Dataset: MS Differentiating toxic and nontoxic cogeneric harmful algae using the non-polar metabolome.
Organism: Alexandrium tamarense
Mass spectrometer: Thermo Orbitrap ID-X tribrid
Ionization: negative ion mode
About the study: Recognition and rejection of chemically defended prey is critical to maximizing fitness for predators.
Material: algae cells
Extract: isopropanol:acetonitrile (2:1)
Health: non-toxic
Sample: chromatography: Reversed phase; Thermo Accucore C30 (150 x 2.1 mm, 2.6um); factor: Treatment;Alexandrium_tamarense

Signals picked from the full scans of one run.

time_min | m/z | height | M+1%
1.89 | 519.274 | 1.4e5 | -
1.89 | 419.302 | 1.2e5 | -
1.89 | 541.279 | 1.1e5 | -
1.89 | 693.419 | 7.2e4 | -
1.90 | 159.975 | 1.6e5 | -
1.90 | 688.180 | 1.4e5 | -
1.90 | 891.457 | 1.1e5 | 80
1.90 | 599.299 | 9.3e4 | -
1.90 | 1024.735 | 7.3e4 | -
1.90 | 903.530 | 1.6e5 | -
1.90 | 411.254 | 1.6e5 | 28
1.90 | 824.447 | 1.5e5 | 48
1.90 | 935.465 | 1.4e5 | 69
1.90 | 711.487 | 9.9e4 | -
1.90 | 901.535 | 9.0e4 | -
1.90 | 876.448 | 8.6e4 | -
1.90 | 713.503 | 7.9e4 | -
1.90 | 156.981 | 7.7e4 | -
1.90 | 637.323 | 7.2e4 | -
1.91 | 629.225 | 2.5e5 | 28
1.91 | 1263.360 | 2.4e5 | 97
1.91 | 835.416 | 2.0e5 | 42
1.91 | 765.498 | 1.4e5 | -
1.91 | 671.474 | 1.1e5 | 57
1.91 | 823.542 | 1.1e5 | -
1.91 | 889.442 | 1.1e5 | -
1.91 | 308.998 | 9.9e4 | -
1.91 | 723.305 | 9.7e4 | -
1.91 | 879.421 | 9.2e4 | 49
1.92 | 455.269 | 2.1e5 | 40
1.92 | 863.426 | 2.1e5 | 70
1.92 | 931.381 | 1.3e5 | -
1.92 | 869.548 | 1.3e5 | 44
1.92 | 243.197 | 1.2e5 | -
1.92 | 1153.651 | 1.2e5 | 76
1.92 | 979.381 | 9.2e4 | 60
1.92 | 695.368 | 9.1e4 | -
1.92 | 303.200 | 9.0e4 | -
1.92 | 455.244 | 8.9e4 | -
1.92 | 407.187 | 8.1e4 | -
